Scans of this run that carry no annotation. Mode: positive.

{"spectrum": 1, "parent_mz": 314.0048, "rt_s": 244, "mz_values": [40.962], "intensity_values": [999]}

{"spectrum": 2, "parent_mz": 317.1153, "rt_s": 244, "mz_values": [136.939], "intensity_values": [999]}

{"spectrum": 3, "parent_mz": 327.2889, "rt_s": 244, "mz_values": [98.980, 194.102, 194.110, 195.106, 215.029, 228.099], "intensity_values": [999, 999, 250, 749, 250, 500]}

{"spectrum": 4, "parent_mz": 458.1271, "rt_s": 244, "mz_values": [458.139, 458.154], "intensity_values": [999, 333]}

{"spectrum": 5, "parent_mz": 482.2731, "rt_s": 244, "mz_values": [112.893, 160.893, 260.767, 283.172, 482.267], "intensity_values": [999, 333, 333, 333, 999]}

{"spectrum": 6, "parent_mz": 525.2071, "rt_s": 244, "mz_values": [340.308], "intensity_values": [999]}

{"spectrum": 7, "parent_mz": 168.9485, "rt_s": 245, "mz_values": [40.963, 81.075, 151.088], "intensity_values": [999, 333, 333]}

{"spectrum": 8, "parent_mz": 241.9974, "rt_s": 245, "mz_values": [159.969], "intensity_values": [999]}

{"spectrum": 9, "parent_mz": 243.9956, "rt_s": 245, "mz_values": [40.959, 55.053, 55.059, 57.030, 60.077, 83.048, 85.029, 101.053, 109.026, 112.063, 144.095, 185.080], "intensity_values": [67, 22, 22, 45, 22, 90, 999, 22, 22, 45, 22, 45]}

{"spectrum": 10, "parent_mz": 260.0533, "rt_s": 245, "mz_values": [85.025], "intensity_values": [999]}

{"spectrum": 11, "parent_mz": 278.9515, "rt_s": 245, "mz_values": [57.067, 57.074, 121.018, 149.019, 201.036], "intensity_values": [62, 124, 62, 999, 62]}

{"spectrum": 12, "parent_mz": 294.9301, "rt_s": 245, "mz_values": [112.890, 114.888], "intensity_values": [999, 999]}

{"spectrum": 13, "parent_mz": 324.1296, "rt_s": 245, "mz_values": [84.057, 109.040, 192.077, 192.085], "intensity_values": [999, 999, 500, 500]}

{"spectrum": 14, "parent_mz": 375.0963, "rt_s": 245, "mz_values": [178.876], "intensity_values": [999]}

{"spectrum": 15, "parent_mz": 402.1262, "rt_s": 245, "mz_values": [244.000, 282.078, 282.092], "intensity_values": [999, 999, 999]}

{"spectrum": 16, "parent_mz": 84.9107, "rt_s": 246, "mz_values": [41.042, 68.048, 84.912], "intensity_values": [26, 26, 999]}

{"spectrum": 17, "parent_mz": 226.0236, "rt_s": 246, "mz_values": [102.966, 104.058, 121.085], "intensity_values": [500, 500, 999]}

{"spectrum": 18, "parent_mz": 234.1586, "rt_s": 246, "mz_values": [60.077, 83.045, 85.025, 86.029, 86.095, 87.032, 111.048, 123.049, 123.063, 173.079], "intensity_values": [250, 250, 999, 749, 250, 999, 250, 250, 250, 250]}

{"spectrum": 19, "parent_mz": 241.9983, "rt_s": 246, "mz_values": [40.533, 242.000], "intensity_values": [999, 999]}

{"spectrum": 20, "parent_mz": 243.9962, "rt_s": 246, "mz_values": [40.961, 55.055, 83.049, 85.030, 109.030], "intensity_values": [999, 28, 57, 161, 28]}

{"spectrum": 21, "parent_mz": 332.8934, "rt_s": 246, "mz_values": [136.941, 160.871, 178.872], "intensity_values": [999, 39, 77]}

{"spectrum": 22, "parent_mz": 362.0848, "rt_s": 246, "mz_values": [112.888, 136.936], "intensity_values": [999, 999]}

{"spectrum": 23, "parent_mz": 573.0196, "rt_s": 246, "mz_values": [155.007, 166.937, 166.954, 216.092, 239.227, 241.242, 242.002, 242.026, 242.960, 242.987, 313.012, 313.271, 314.271, 317.065, 393.234, 445.012, 445.024, 519.276, 537.285], "intensity_values": [45, 23, 45, 23, 23, 23, 999, 22, 23, 23, 23, 595, 23, 23, 68, 45, 23, 23, 45]}

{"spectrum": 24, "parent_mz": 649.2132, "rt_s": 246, "mz_values": [241.993, 242.995, 318.937, 445.033, 446.053, 469.125, 469.147, 605.243, 649.214], "intensity_values": [999, 365, 74, 37, 93, 56, 74, 37, 399]}

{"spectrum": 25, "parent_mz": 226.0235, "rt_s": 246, "mz_values": [51.017, 77.037, 79.051, 91.059, 93.068, 103.052, 107.047, 107.058, 120.082, 121.083], "intensity_values": [74, 296, 74, 222, 74, 370, 222, 74, 999, 74]}

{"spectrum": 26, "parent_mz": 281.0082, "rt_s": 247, "mz_values": [84.907, 116.049, 150.026], "intensity_values": [999, 999, 999]}

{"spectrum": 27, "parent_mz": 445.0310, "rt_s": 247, "mz_values": [241.995], "intensity_values": [999]}

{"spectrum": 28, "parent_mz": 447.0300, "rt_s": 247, "mz_values": [40.962, 226.018, 226.032, 241.995, 242.094, 243.006, 243.230, 243.962, 244.002], "intensity_values": [89, 89, 67, 611, 22, 112, 22, 22, 999]}

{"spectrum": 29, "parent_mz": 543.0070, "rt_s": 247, "mz_values": [241.995], "intensity_values": [999]}

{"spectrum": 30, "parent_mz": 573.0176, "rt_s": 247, "mz_values": [155.003, 166.957, 242.002, 313.271, 313.285, 313.303, 445.030, 445.048], "intensity_values": [21, 43, 999, 43, 53, 32, 32, 21]}

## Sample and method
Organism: Homo sapiens
Mass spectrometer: ABI Sciex 6600 TripleTOF
Study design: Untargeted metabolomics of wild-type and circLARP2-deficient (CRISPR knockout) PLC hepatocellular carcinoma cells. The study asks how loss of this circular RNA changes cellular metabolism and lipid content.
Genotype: wild type
Material: Cultured cells
Strain: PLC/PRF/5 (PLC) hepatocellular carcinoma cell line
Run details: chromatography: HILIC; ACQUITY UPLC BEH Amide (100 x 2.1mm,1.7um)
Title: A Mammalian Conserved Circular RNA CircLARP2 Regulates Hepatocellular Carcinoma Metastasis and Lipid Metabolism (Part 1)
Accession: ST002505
